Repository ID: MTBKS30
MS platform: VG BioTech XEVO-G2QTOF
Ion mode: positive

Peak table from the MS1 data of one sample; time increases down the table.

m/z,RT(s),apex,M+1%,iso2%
355.103,625,2.0e2,-,-
381.082,625,1.1e2,-,-
190.958,625,1.9e2,-,-
297.245,625,1.6e2,-,-
109.521,625,1.6e2,-,-
131.535,626,3.1e2,-,-
284.906,626,1.2e2,-,-
102.129,626,1.1e2,-,-
91.502,626,3.2e2,-,-
449.108,626,1.8e2,-,-
113.020,626,1.5e2,-,-
141.989,626,1.0e2,-,-
130.050,626,2.6e2,-,-
112.522,627,1.7e2,-,-
85.075,627,1.1e2,-,-
195.992,627,1.7e2,-,-
279.231,627,1.2e2,-,-
182.956,627,1.1e2,-,-
301.217,627,2.5e2,-,-
284.914,627,1.7e2,-,-
223.992,628,3.0e2,-,-
173.132,628,2.9e2,-,-
220.536,628,1.9e2,-,-
148.060,628,2.7e2,-,-
149.933,628,2.2e2,-,-
256.917,628,1.7e2,-,-
132.097,628,1.3e2,-,-
190.954,628,1.2e2,-,-
449.105,628,2.2e2,-,-
255.204,629,1.4e2,-,-
102.128,629,1.2e2,-,-
449.119,629,1.4e2,-,-
182.962,629,2.5e2,-,-
281.245,629,1.6e2,-,-
101.070,629,1.6e2,-,-
156.992,629,1.5e2,-,-
156.988,630,2.2e2,-,-
449.099,630,1.8e2,-,-
114.017,630,1.2e2,-,-
253.212,630,1.1e2,-,-
165.984,630,1.4e2,-,-
91.503,630,3.5e2,-,-
158.961,630,1.0e2,-,-
255.231,630,1.6e2,-,-
255.212,630,1.5e2,-,-
301.213,630,1.2e2,-,-
149.022,630,1.2e2,-,-
279.090,630,1.2e2,-,-
195.989,630,1.1e2,-,-
169.088,631,1.0e2,-,-
142.991,631,1.2e2,-,-
130.159,631,1.0e2,-,-
449.111,631,2.2e2,-,-
160.985,631,1.1e2,-,-
109.521,632,1.3e2,-,-
186.983,632,3.6e2,-,-
110.019,632,2.0e2,-,-
149.929,632,1.3e2,-,-
131.530,632,1.6e2,-,-
91.507,633,1.9e2,-,-
147.931,633,1.4e2,-,-
141.982,634,3.1e2,-,-
176.090,634,1.0e2,-,-
110.023,634,1.4e2,-,-
140.994,634,3.3e2,-,-
176.094,634,1.1e2,-,-
355.102,635,1.6e2,-,-
182.963,635,2.2e2,-,-
267.271,635,1.9e2,-,-
199.172,635,1.6e2,-,-
188.965,635,1.3e2,-,-
449.105,635,1.0e2,-,-
91.503,635,2.8e2,-,-
286.907,635,1.4e2,-,-
101.074,635,1.3e2,-,-
153.956,635,1.0e2,-,-
153.131,636,1.1e2,-,-
243.887,636,1.1e2,-,-
111.116,636,2.1e2,-,-
267.265,636,2.0e2,-,-
190.957,636,1.6e2,-,-
94.044,636,1.5e2,-,-
128.106,636,1.4e2,-,-
90.512,636,3.4e2,-,-
284.911,637,2.4e2,-,-
160.982,637,1.4e2,-,-
256.918,637,1.0e2,-,-
139.984,637,3.5e2,-,-
149.933,637,1.4e2,-,-
85.075,637,1.2e2,-,-
182.958,638,2.6e2,-,-
171.149,638,1.8e2,-,-
174.954,638,1.2e2,-,-
147.929,638,1.5e2,-,-
132.531,638,1.7e2,-,-
114.017,639,1.2e2,-,-
160.095,639,1.1e2,-,-
267.263,639,1.8e2,-,-
156.994,639,1.3e2,-,-
130.048,639,1.2e2,-,-
109.521,639,1.1e2,-,-
112.519,640,3.6e2,-,-
101.071,640,1.9e2,-,-
149.933,640,1.3e2,-,-
142.990,640,1.0e2,-,-
354.937,640,1.4e2,-,-
131.532,640,2.6e2,-,-
153.128,640,1.6e2,-,-
256.916,640,1.3e2,-,-
141.000,640,1.4e2,-,-
171.147,641,1.3e2,-,-
91.007,641,1.0e2,-,-
267.271,642,2.7e2,-,-
114.017,642,1.7e2,-,-
297.241,642,1.3e2,-,-
186.981,642,3.3e2,-,-
110.019,642,2.3e2,-,-
160.981,642,1.0e2,-,-
190.960,642,1.6e2,-,-
102.129,642,1.3e2,-,-
182.962,642,1.4e2,-,-
286.915,643,1.5e2,-,-
85.075,643,1.5e2,-,-
286.905,643,1.7e2,-,-
165.983,643,1.6e2,-,-
148.060,644,1.6e2,-,-
128.106,644,1.4e2,-,-
281.240,644,1.3e2,-,-
132.530,644,1.1e2,-,-
284.913,645,3.2e2,-,-
140.993,645,1.8e2,-,-
153.136,645,1.4e2,-,-
256.918,645,1.3e2,-,-
156.991,645,2.2e2,-,-
284.271,645,1.3e2,-,-
190.958,645,1.1e2,-,-
281.250,645,1.1e2,-,-
186.982,645,3.6e2,-,-
131.537,645,2.2e2,-,-
141.984,645,1.8e2,-,-
195.991,645,1.5e2,-,-
187.128,645,1.1e2,-,-
163.040,646,1.7e2,-,-
109.521,646,1.0e2,-,-
147.935,646,1.8e2,-,-
101.067,646,2.1e2,-,-
284.917,647,1.7e2,-,-
153.130,647,1.3e2,-,-
113.517,647,1.0e2,-,-
171.138,647,1.0e2,-,-
140.997,647,1.6e2,-,-
284.910,647,1.5e2,-,-
171.152,647,1.2e2,-,-
223.982,647,2.3e2,-,-
190.961,647,1.6e2,-,-
171.147,647,1.7e2,-,-
149.022,647,1.6e2,-,-
91.506,648,2.1e2,-,-
113.014,648,1.4e2,-,-
128.111,648,1.3e2,-,-
255.233,648,3.0e2,-,-
147.926,648,1.2e2,-,-
285.273,648,1.2e2,-,-
153.140,648,1.1e2,-,-
381.079,649,1.2e2,-,-
255.230,650,3.5e2,-,-
163.040,650,2.2e2,-,-
149.027,650,1.4e2,-,-
227.198,650,1.1e2,-,-
297.245,650,1.1e2,-,-
111.116,650,1.6e2,-,-
265.249,650,1.2e2,-,-
281.244,650,2.9e2,-,-
466.407,650,1.0e2,-,-
319.292,651,1.5e2,-,-
269.252,651,1.4e2,-,-
124.085,651,1.5e2,-,-
449.110,652,2.4e2,-,-
511.274,652,1.2e2,-,-
173.134,652,1.0e2,-,-
163.039,652,1.8e2,-,-
265.257,652,1.7e2,-,-
228.200,652,1.4e2,-,-
381.082,653,2.8e2,-,-
564.409,653,1.0e2,-,-
547.356,654,3.5e2,-,-
422.385,654,2.3e2,-,-
269.281,654,2.2e2,-,-
227.200,654,2.1e2,-,-
241.211,654,1.9e2,-,-
200.128,654,1.7e2,-,-
199.205,654,1.6e2,-,-
109.100,654,1.5e2,-,-
702.520,654,1.3e2,-,-
99.080,654,1.1e2,-,-
311.300,654,1.0e2,-,-
241.215,655,3.2e2,-,-
411.218,655,2.3e2,-,-
614.482,655,1.9e2,-,-
295.228,655,1.9e2,-,-
240.162,655,1.8e2,-,-
449.103,655,1.6e2,-,-
927.246,655,1.5e2,-,-
679.444,655,1.5e2,-,-
679.421,655,1.3e2,-,-
111.119,655,1.2e2,-,-
100.077,656,2.7e2,-,-
411.207,656,2.2e2,-,-
635.402,656,1.9e2,64,-
373.259,656,1.9e2,-,-
299.256,656,1.7e2,-,-
213.217,656,1.6e2,-,-
591.381,656,1.5e2,-,-
81.069,656,1.3e2,-,-
189.127,656,1.2e2,-,-
95.086,656,1.0e2,-,-
591.397,656,3.4e2,-,-
570.462,656,1.9e2,-,-
452.390,656,1.8e2,-,-
381.077,656,1.8e2,-,-
526.423,656,1.7e2,-,-
518.365,656,1.6e2,-,-
378.341,656,1.5e2,-,-
263.242,656,1.3e2,-,-
89.506,656,1.2e2,-,-
81.072,656,1.2e2,-,-
438.385,657,2.9e2,-,-
282.261,657,1.6e2,-,-
195.124,657,1.6e2,-,-
139.986,657,1.5e2,-,-
158.115,657,1.4e2,-,-
223.982,657,1.4e2,-,-
268.084,658,2.4e2,-,-
279.095,658,1.8e2,-,-
153.142,658,1.6e2,-,-
269.245,658,1.6e2,-,-
177.054,658,1.5e2,-,-
372.260,658,1.4e2,-,-
182.982,658,1.4e2,-,-
136.024,658,1.1e2,-,-
255.235,658,3.3e2,-,-
235.135,658,2.7e2,-,-
438.372,658,2.6e2,-,-
371.262,658,2.1e2,-,-
170.095,658,2.0e2,-,-
509.407,658,1.8e2,-,-
182.960,658,1.4e2,-,-
109.103,658,1.1e2,-,-
549.172,659,3.4e2,-,-
254.151,659,3.1e2,-,-
240.156,659,2.8e2,-,-
503.322,659,2.8e2,-,-
595.280,659,2.3e2,-,-
394.348,659,2.2e2,-,-
465.380,659,2.2e2,-,-
333.292,659,1.8e2,-,-
179.068,659,1.7e2,-,-
110.520,659,1.2e2,-,-
237.223,659,1.1e2,-,-
335.195,660,2.8e2,-,-
124.084,660,2.1e2,-,-
207.138,660,1.6e2,-,-
111.522,660,1.5e2,-,-
927.260,660,1.5e2,-,-
191.963,660,1.2e2,-,-
103.956,660,1.0e2,-,-
102.091,660,1.9e2,-,-
137.132,660,1.4e2,-,-
184.981,660,1.4e2,-,-
112.519,660,1.1e2,-,-
141.092,660,1.1e2,-,-
182.986,660,1.1e2,-,-
207.162,662,3.2e2,-,-
391.283,662,2.7e2,-,-
136.020,662,2.4e2,-,-
237.218,662,1.7e2,-,-
185.117,662,1.5e2,-,-
102.076,662,1.4e2,-,-
511.198,662,1.3e2,-,-
200.125,663,2.1e2,-,-
365.179,663,1.1e2,-,-
240.159,664,3.4e2,-,-
187.126,664,2.6e2,-,-
189.960,664,1.0e2,-,-
102.072,665,1.5e2,-,-
321.213,665,1.0e2,-,-
236.143,666,2.8e2,-,-
255.231,666,2.3e2,-,-
158.117,666,2.0e2,-,-
343.230,666,1.7e2,-,-
425.147,666,1.4e2,-,-
251.184,666,1.4e2,-,-
289.146,666,2.2e2,-,-
123.117,666,1.6e2,-,-
635.416,666,1.4e2,-,-
371.102,667,1.8e2,-,-
108.903,667,1.2e2,-,-
114.090,667,1.1e2,-,-
265.255,668,3.6e2,-,-
142.098,668,3.2e2,-,-
351.193,668,1.8e2,-,-
367.194,668,1.6e2,-,-
255.156,668,1.5e2,-,-
59.061,668,1.4e2,-,-
377.321,668,1.4e2,-,-
151.096,668,1.3e2,-,-
124.087,670,3.2e2,-,-
365.172,670,1.7e2,-,-
297.249,671,1.4e2,-,-
605.396,671,1.3e2,-,-
186.979,671,1.1e2,-,-
594.280,672,3.6e2,27,-
565.147,672,1.7e2,-,-
315.251,672,1.1e2,-,-
125.094,672,1.0e2,-,-
393.211,673,1.3e2,-,-
100.075,674,2.8e2,-,-
517.346,674,1.6e2,-,-
184.986,674,2.2e2,-,-
200.168,675,2.2e2,-,-
140.106,676,2.5e2,-,-
349.179,676,2.1e2,-,-
391.279,676,1.6e2,-,-
130.122,676,1.2e2,-,-
385.345,676,2.5e2,-,-
70.065,676,2.1e2,-,-
100.078,676,1.9e2,-,-
207.156,678,3.2e2,-,-
254.148,678,1.8e2,-,-
354.417,678,1.8e2,-,-
365.174,678,1.6e2,-,-
335.209,678,1.5e2,-,-
267.269,678,1.4e2,-,-
233.079,678,1.2e2,-,-
423.301,679,2.4e2,-,-
565.153,680,1.8e2,-,-
226.174,680,1.5e2,-,-
367.184,680,1.5e2,-,-
415.284,680,1.1e2,-,-
349.174,680,3.3e2,-,-
236.142,680,3.0e2,-,-
399.191,680,2.1e2,-,-
158.115,680,2.1e2,-,-
226.178,680,1.8e2,-,-
415.180,680,1.1e2,-,-
111.080,680,1.1e2,-,-
210.150,680,1.1e2,-,-
170.096,681,2.7e2,-,-
234.964,681,2.4e2,-,-
200.158,681,1.1e2,-,-
136.022,682,2.9e2,-,-
149.027,682,1.6e2,-,-
198.153,682,1.6e2,-,-
526.223,682,1.5e2,-,-
283.258,682,1.2e2,-,-
236.970,682,1.6e2,-,-
103.133,682,1.3e2,-,-
140.109,683,1.7e2,-,-
240.164,683,3.0e2,-,-
235.178,683,2.5e2,-,-
200.163,683,1.6e2,-,-
309.226,683,1.5e2,-,-
125.092,683,1.1e2,-,-
606.287,684,3.3e2,-,-
631.112,684,1.8e2,-,-
645.254,684,1.3e2,-,-
202.181,686,3.6e2,-,-
279.094,686,2.0e2,-,-
189.963,686,1.8e2,-,-
88.076,686,1.3e2,-,-
399.186,687,2.2e2,-,-
102.075,687,1.9e2,-,-
369.204,687,1.2e2,-,-
345.036,687,1.0e2,-,-
399.204,687,1.8e2,-,-
728.178,687,1.2e2,-,-
184.136,688,3.5e2,-,-
130.159,688,2.8e2,-,-
129.111,688,2.3e2,-,-
351.198,688,2.1e2,-,-
633.121,688,1.0e2,-,-
501.843,689,2.0e2,-,-
365.170,689,2.0e2,-,-
337.330,690,1.6e2,-,-
413.184,690,1.2e2,-,-
347.182,690,1.1e2,-,-
941.610,691,3.1e2,91,-
198.148,691,2.2e2,-,-
167.030,691,1.9e2,-,-
480.327,691,1.9e2,-,-
501.833,691,1.7e2,-,-
140.106,691,1.5e2,-,-
832.646,691,1.4e2,-,-
436.348,691,1.4e2,-,-
366.173,691,1.1e2,-,-
335.196,692,3.0e2,-,-
811.549,692,1.8e2,-,-
523.850,692,1.7e2,-,-
275.121,692,1.6e2,-,-
986.652,692,1.1e2,-,-
